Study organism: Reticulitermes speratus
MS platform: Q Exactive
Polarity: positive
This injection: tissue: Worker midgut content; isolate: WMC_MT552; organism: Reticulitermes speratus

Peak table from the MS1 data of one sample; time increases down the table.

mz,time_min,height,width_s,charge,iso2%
236.908,35.25,5.0e4,22,-,-
436.342,35.25,4.4e4,15,-,-
235.190,35.25,3.0e4,18,-,-
772.046,35.25,2.8e4,11,-,-
345.131,35.25,2.6e4,15,-,-
746.625,35.28,8.8e4,37,-,-
304.230,35.28,5.3e4,20,-,-
639.496,35.28,5.0e4,15,-,-
623.523,35.28,4.9e4,15,-,-
908.623,35.28,3.9e4,11,-,-
712.290,35.28,3.8e4,9,-,-
282.279,35.28,3.0e4,20,-,-
251.047,35.28,2.6e4,15,-,-
733.621,35.32,1.1e5,29,1,-
772.585,35.32,1.0e5,13,1,-
359.994,35.32,3.7e4,20,-,-
343.174,35.32,2.7e4,11,-,-
242.925,35.32,2.4e4,15,-,-
570.510,35.36,1.3e5,17,-,-
691.512,35.36,9.2e4,11,-,-
304.896,35.36,7.0e4,20,-,-
575.466,35.36,5.4e4,24,-,-
414.270,35.40,3.7e4,22,-,-
288.922,35.40,3.3e4,20,-,-
856.505,35.43,6.8e4,20,-,-
318.153,35.43,3.1e4,37,-,-
750.544,35.47,1.1e5,15,-,-
726.463,35.47,1.1e5,13,-,-
848.477,35.47,7.6e4,15,-,-
533.843,35.47,7.3e4,13,-,-
265.138,35.47,6.9e4,88,-,-
401.262,35.47,6.8e4,26,-,-
571.513,35.47,6.6e4,33,-,-
934.451,35.47,6.4e4,18,-,-
865.464,35.47,6.4e4,15,-,-
658.509,35.47,6.4e4,31,-,-
880.477,35.47,6.4e4,15,-,-
928.437,35.47,6.1e4,15,-,-
379.249,35.47,6.1e4,22,-,-
433.214,35.47,5.6e4,20,-,-
499.205,35.47,5.3e4,18,-,-
274.274,35.47,5.2e4,35,-,-
428.382,35.47,5.0e4,35,-,-
488.395,35.47,4.4e4,50,-,-
445.408,35.47,4.2e4,40,-,-
872.542,35.47,4.2e4,29,-,-
1518.571,35.50,1.3e5,8,2,-
1177.273,35.50,1.3e5,9,-,-
1546.033,35.50,1.1e5,6,-,-
1548.037,35.50,1.0e5,9,-,-
515.179,35.50,9.1e4,13,-,-
652.412,35.50,9.0e4,89,-,-
1532.062,35.50,8.5e4,8,-,-
874.579,35.50,7.8e4,18,-,-
659.273,35.50,7.7e4,13,-,-
697.229,35.50,7.0e4,15,-,-
818.478,35.50,6.5e4,13,-,-
860.524,35.50,6.5e4,11,-,-
798.472,35.50,6.3e4,9,-,-
715.574,35.50,5.7e4,18,-,-
681.255,35.50,5.1e4,24,-,-
571.279,35.50,4.8e4,24,-,-
886.486,35.50,4.5e4,15,-,-
335.222,35.50,4.5e4,18,-,-
834.241,35.50,4.3e4,22,-,-
305.216,35.50,3.3e4,31,-,-
244.191,35.50,3.1e4,24,-,-
237.112,35.50,2.6e4,72,-,-
541.269,35.54,1.3e5,24,-,-
540.536,35.54,1.3e5,15,-,-
1165.271,35.54,1.2e5,8,2,-
603.510,35.54,1.2e5,13,-,-
872.481,35.54,9.9e4,18,1,-
817.399,35.54,9.8e4,15,-,-
838.642,35.54,9.6e4,14,-,-
864.503,35.54,9.1e4,13,-,-
903.528,35.54,8.1e4,15,-,-
941.484,35.54,8.0e4,13,1,-
423.777,35.54,7.8e4,15,-,-
391.754,35.54,7.6e4,15,-,-
950.422,35.54,5.9e4,18,-,-
531.442,35.54,5.5e4,22,-,-
477.224,35.54,5.3e4,18,-,-
912.461,35.54,4.5e4,13,-,-
251.001,35.54,3.1e4,18,-,-
355.105,35.58,9.9e4,39,-,-
888.449,35.58,5.9e4,18,-,-
447.231,35.58,3.5e4,27,-,-
304.176,35.58,3.4e4,52,-,-
295.149,35.58,3.4e4,32,-,-
512.330,35.58,3.3e4,24,-,-
692.635,35.61,5.9e4,35,-,-
665.496,35.61,3.6e4,9,-,-
806.510,35.65,1.0e5,9,1,-
564.535,35.65,8.4e4,14,1,-
613.481,35.65,5.0e4,17,-,-
605.531,35.65,4.9e4,9,-,-
728.559,35.69,4.7e4,13,-,-
592.443,35.69,3.9e4,11,-,-
574.517,35.69,3.1e4,11,-,-
333.974,35.69,2.6e4,29,-,-
249.206,35.69,2.2e4,11,-,-
520.333,35.73,4.0e4,50,-,-
693.638,35.73,3.7e4,19,-,-
529.461,35.77,1.2e5,10,1,-
851.602,35.77,1.2e5,13,1,-
546.489,35.77,1.1e5,13,1,-
868.629,35.77,9.5e4,15,1,-
551.444,35.77,6.9e4,10,1,-
528.454,35.77,6.2e4,8,-,-
873.585,35.77,6.1e4,17,-,-
752.559,35.77,4.9e4,12,-,-
795.579,35.80,1.0e5,15,-,-
734.594,35.80,5.8e4,35,1,-
658.541,35.80,5.3e4,10,-,-
813.561,35.80,4.7e4,8,-,-
675.580,35.80,2.9e4,17,-,-
856.542,35.80,2.9e4,8,-,-
1084.737,35.80,2.8e4,8,-,-
642.509,35.80,2.7e4,8,-,-
546.524,35.83,8.1e4,12,1,-
752.602,35.83,3.8e4,10,-,-
465.334,35.83,3.6e4,60,-,-
792.492,35.83,3.3e4,10,-,-
679.470,35.83,3.2e4,22,-,-
841.574,35.83,2.5e4,12,-,-
320.207,35.83,2.2e4,58,-,-
696.578,35.83,2.2e4,34,-,-
449.360,35.83,2.2e4,63,-,-
273.062,35.83,2.2e4,64,-,-
770.511,35.86,9.3e4,12,1,28
560.471,35.86,7.4e4,8,-,-
603.439,35.86,6.8e4,10,-,-
816.576,35.86,3.5e4,38,1,-
457.272,35.86,2.8e4,68,-,-
587.465,35.86,2.7e4,10,-,-
322.868,35.86,2.6e4,63,-,-
584.526,35.86,2.4e4,20,-,-
596.526,35.90,9.2e4,12,1,-
582.510,35.90,8.2e4,10,1,-
617.455,35.90,7.0e4,14,1,-
812.541,35.90,6.7e4,35,1,-
714.543,35.90,6.1e4,10,-,-
349.997,35.90,3.2e4,139,-,-
804.576,35.90,2.7e4,43,-,-
601.481,35.90,2.6e4,37,-,-
553.539,35.90,2.3e4,10,-,-
691.513,35.94,8.3e4,14,1,-
564.535,36.00,7.0e4,16,-,-
247.105,36.00,2.2e4,67,-,-
604.527,36.04,1.1e5,12,-,-
620.502,36.04,1.0e5,12,1,-
859.569,36.07,3.2e4,41,-,-
311.930,36.10,5.3e4,96,-,-
733.586,36.10,5.0e4,12,-,-
839.644,36.10,3.8e4,46,-,-
609.389,36.10,2.7e4,48,-,-
617.514,36.10,2.5e4,12,-,-
337.273,36.10,2.3e4,12,-,-
587.520,36.14,4.5e4,23,-,-
392.994,36.14,2.5e4,66,-,-
294.867,36.14,2.5e4,42,-,-
810.528,36.14,2.1e4,16,-,-
579.439,36.17,1.0e5,12,-,-
558.509,36.17,9.6e4,12,1,-
563.465,36.17,6.7e4,12,1,-
930.720,36.17,4.6e4,10,-,-
1147.330,36.17,4.4e4,8,1,81
1146.328,36.17,3.7e4,10,-,-
441.888,36.17,2.8e4,31,-,-
345.018,36.17,2.6e4,145,-,-
262.069,36.17,2.2e4,43,-,-
567.418,36.21,5.4e4,10,-,-
546.491,36.21,3.7e4,10,-,-
242.035,36.21,3.6e4,141,-,-
304.305,36.21,2.9e4,35,-,-
689.533,36.21,2.7e4,33,-,-
822.599,36.21,2.2e4,22,-,-
379.098,36.21,2.1e4,107,-,-
304.266,36.24,5.7e4,82,-,-
502.483,36.24,4.1e4,10,-,-
551.444,36.24,2.5e4,10,-,-
403.001,36.24,2.3e4,32,-,-
789.549,36.24,2.3e4,41,-,-
336.843,36.24,2.3e4,88,-,-
705.507,36.27,6.6e4,26,1,-
721.562,36.27,6.0e4,14,1,-
742.620,36.27,5.8e4,33,1,-
792.493,36.27,4.6e4,12,-,-
776.519,36.27,4.2e4,10,-,-
816.507,36.27,3.8e4,10,-,-
737.535,36.27,3.6e4,18,-,-
411.251,36.27,2.1e4,52,-,-
449.399,36.31,5.5e4,12,-,-
718.594,36.31,2.5e4,35,-,-
586.517,36.34,9.4e4,22,-,-
724.526,36.34,4.1e4,14,-,-
597.529,36.34,2.7e4,12,-,-
342.962,36.34,2.4e4,85,-,-
556.473,36.37,5.3e4,30,1,-
770.607,36.37,3.5e4,20,-,-
763.550,36.37,3.2e4,34,1,-
304.192,36.37,2.3e4,28,-,-
290.913,36.37,2.3e4,59,-,-
372.883,36.41,2.9e4,66,-,-
321.206,36.41,2.3e4,64,-,-
754.619,36.45,4.2e4,12,-,-
577.402,36.45,2.7e4,29,-,-
254.881,36.45,2.4e4,48,-,-
266.938,36.45,2.3e4,88,-,-
916.741,36.48,4.6e4,8,1,-
796.526,36.48,4.2e4,33,1,-
780.552,36.48,4.0e4,18,-,-
770.650,36.48,3.0e4,26,-,-
625.423,36.51,1.1e5,12,1,-
586.459,36.51,8.2e4,8,-,-
587.465,36.51,8.2e4,10,-,-
715.549,36.51,6.2e4,27,1,-
704.559,36.51,5.9e4,18,1,-
800.558,36.51,5.6e4,16,1,-
528.499,36.51,4.5e4,12,-,-
584.561,36.51,3.8e4,10,-,-
609.449,36.51,3.2e4,10,-,-
552.608,36.51,3.0e4,10,-,-
422.103,36.51,2.4e4,62,-,-
784.584,36.55,8.7e4,18,1,-
910.639,36.55,3.6e4,14,-,-
846.665,36.55,2.5e4,20,-,-
740.465,36.58,2.5e4,66,-,-
781.620,36.61,3.4e4,16,-,-
327.904,36.65,3.1e4,92,-,-
589.536,36.65,2.5e4,12,-,-
596.561,36.68,9.9e4,14,1,-
790.516,36.68,5.5e4,12,1,-
634.518,36.68,5.4e4,14,-,-
618.543,36.68,3.9e4,12,-,-
428.382,36.68,2.5e4,105,-,-
357.236,36.68,2.4e4,68,-,-
305.215,36.68,2.4e4,10,-,-
255.944,36.68,2.3e4,123,-,-
922.684,36.71,1.1e5,12,1,-
774.541,36.71,9.6e4,10,1,-
533.843,36.71,4.1e4,25,-,-
927.640,36.71,4.1e4,10,1,-
281.100,36.71,3.1e4,28,-,-
378.978,36.71,2.9e4,96,-,-
366.866,36.71,2.9e4,90,-,-
230.248,36.71,2.1e4,32,-,-
798.637,36.75,1.3e5,14,1,-
910.526,36.75,1.1e5,14,-,-
658.540,36.75,4.3e4,8,-,-
582.546,36.75,4.2e4,8,-,-
714.589,36.75,4.2e4,16,-,-
239.143,36.75,2.6e4,53,-,-
355.284,36.75,2.4e4,26,-,-
339.289,36.78,1.2e5,10,-,-
413.785,36.78,1.0e5,10,2,-
285.242,36.78,9.2e4,10,-,-
888.543,36.78,8.9e4,14,1,81
799.607,36.78,8.4e4,10,2,-
567.499,36.78,5.9e4,16,-,-
636.557,36.78,5.8e4,10,-,-
836.573,36.78,5.5e4,21,-,-
887.543,36.78,5.4e4,14,-,-
818.588,36.78,4.9e4,15,2,-
811.100,36.78,4.7e4,8,-,-
765.637,36.78,4.3e4,10,-,-
956.530,36.78,4.3e4,19,-,-
873.687,36.78,3.4e4,39,-,-
249.155,36.78,3.0e4,94,-,-
682.562,36.78,2.8e4,28,-,-
428.812,36.78,2.3e4,20,-,-
386.254,36.78,2.2e4,22,-,-
788.556,36.81,1.0e5,12,-,-
894.561,36.81,9.3e4,12,1,-
835.571,36.81,6.1e4,20,-,-
940.557,36.81,5.7e4,18,-,-
612.556,36.81,5.5e4,12,-,-
868.557,36.81,5.3e4,10,-,-
786.565,36.81,5.0e4,10,-,-
313.143,36.81,3.6e4,28,-,-
1015.579,36.81,3.0e4,10,-,-
863.590,36.81,2.9e4,22,-,-
304.187,36.81,2.4e4,12,-,-
773.591,36.81,2.3e4,20,-,-
565.363,36.81,2.2e4,65,-,-
926.498,36.85,6.6e4,22,1,-
948.700,36.85,4.9e4,8,-,-
768.634,36.85,4.2e4,37,1,-
893.613,36.85,3.7e4,49,-,-
512.331,36.85,3.6e4,34,-,-
571.905,36.85,3.3e4,10,-,-
513.843,36.85,3.3e4,27,-,-
908.571,36.85,3.0e4,22,-,-
771.637,36.85,2.9e4,10,-,-
364.986,36.85,2.6e4,59,-,-
452.322,36.85,2.5e4,100,-,-
229.143,36.85,2.5e4,69,-,-
239.128,36.85,2.3e4,88,-,-
225.148,36.85,2.3e4,21,-,-
861.586,36.88,1.3e5,51,-,-
698.594,36.88,7.3e4,26,1,-
812.512,36.88,5.9e4,8,-,-
717.591,36.88,5.7e4,17,1,-
339.131,36.88,3.9e4,87,-,-
916.569,36.88,3.7e4,64,-,-
409.203,36.88,3.1e4,14,-,-
318.907,36.88,3.1e4,87,-,-
543.477,36.88,2.7e4,10,-,-
350.326,36.88,2.3e4,79,-,-
784.526,36.92,1.3e5,10,-,-
772.523,36.92,9.8e4,10,1,-
719.523,36.92,4.1e4,22,-,-
834.494,36.92,3.3e4,8,-,-
784.489,36.92,3.2e4,30,-,-
804.472,36.92,2.9e4,10,-,-
322.868,36.92,2.8e4,23,-,-
359.994,36.92,2.8e4,138,-,-
241.216,36.92,2.8e4,88,-,-
297.082,36.92,2.5e4,60,-,-
720.554,36.99,1.3e5,10,-,-
624.520,36.99,4.6e4,22,-,-
846.615,36.99,3.3e4,16,-,-
290.912,36.99,2.7e4,18,-,-
293.884,36.99,2.5e4,21,-,-
830.487,36.99,2.5e4,12,-,-
742.537,36.99,2.4e4,12,-,-
422.103,37.02,2.6e4,22,-,-
786.309,37.02,2.6e4,14,-,-
853.379,37.06,6.4e4,12,-,-
741.565,37.06,6.1e4,25,1,-
596.561,37.06,3.9e4,12,-,-
593.514,37.06,2.3e4,23,-,-
357.927,37.06,2.3e4,32,-,-
701.597,37.09,1.3e5,21,1,-
724.644,37.09,4.3e4,10,-,-
696.577,37.09,3.4e4,25,-,-
311.257,37.09,3.3e4,16,-,-
723.578,37.09,3.0e4,10,-,-
269.063,37.09,2.6e4,94,-,-
372.883,37.09,2.5e4,16,-,-
294.867,37.09,2.5e4,10,-,-
373.901,37.09,2.5e4,14,-,-
562.556,37.12,8.8e4,12,1,-
618.508,37.12,5.0e4,14,-,-
304.191,37.12,4.1e4,44,-,-
601.483,37.12,3.5e4,10,-,-
304.234,37.12,3.5e4,14,-,-
258.899,37.12,3.0e4,87,-,-
588.533,37.15,1.1e5,12,1,-
756.634,37.15,6.3e4,16,1,-
745.537,37.15,5.8e4,33,-,-
758.541,37.15,5.5e4,29,-,-
548.540,37.15,5.4e4,23,-,-
783.554,37.15,4.6e4,28,-,-
650.536,37.15,3.5e4,16,-,-
681.254,37.15,3.0e4,76,-,-
692.656,37.15,2.6e4,13,-,-
572.525,37.18,1.3e5,15,1,-
760.586,37.18,1.0e5,13,-,-
577.481,37.18,7.6e4,13,-,-
774.538,37.18,5.5e4,10,-,-
688.572,37.18,5.4e4,13,-,-
709.502,37.18,4.4e4,10,-,-
728.604,37.18,3.7e4,16,-,-
796.665,37.18,2.5e4,25,-,-
474.136,37.23,8.8e4,17,-,-
817.401,37.23,7.7e4,16,-,-
330.008,37.23,4.6e4,76,-,-
773.654,37.23,4.3e4,22,-,-
884.524,37.23,3.2e4,12,-,-
310.977,37.23,2.5e4,118,-,-
876.591,37.23,2.5e4,11,-,-
395.277,37.23,2.4e4,26,-,-
676.298,37.23,2.3e4,46,-,-
802.489,37.26,1.3e5,11,-,-
765.543,37.26,1.1e5,9,2,-
762.627,37.26,9.4e4,20,1,-
541.269,37.26,9.1e4,24,1,-
848.495,37.26,8.2e4,9,1,-
573.444,37.26,7.2e4,13,-,-
927.528,37.26,6.8e4,12,-,-
304.266,37.26,6.8e4,27,-,-
590.551,37.26,5.9e4,12,-,-
1514.117,37.26,5.7e4,6,-,-
560.541,37.26,5.6e4,11,-,-
859.536,37.26,5.6e4,13,-,-
872.683,37.26,5.4e4,22,-,-
274.274,37.26,5.2e4,18,-,-
936.466,37.26,5.0e4,11,-,-
570.489,37.26,4.8e4,24,-,-
820.494,37.26,3.9e4,11,-,-
906.435,37.26,3.9e4,11,-,-
605.527,37.26,3.7e4,8,-,-
321.206,37.26,3.4e4,30,-,-
867.479,37.26,3.1e4,13,-,-
866.520,37.26,2.9e4,11,-,-
862.540,37.26,2.5e4,16,-,-
475.130,37.26,2.4e4,15,-,-
665.512,37.30,1.0e5,13,1,-
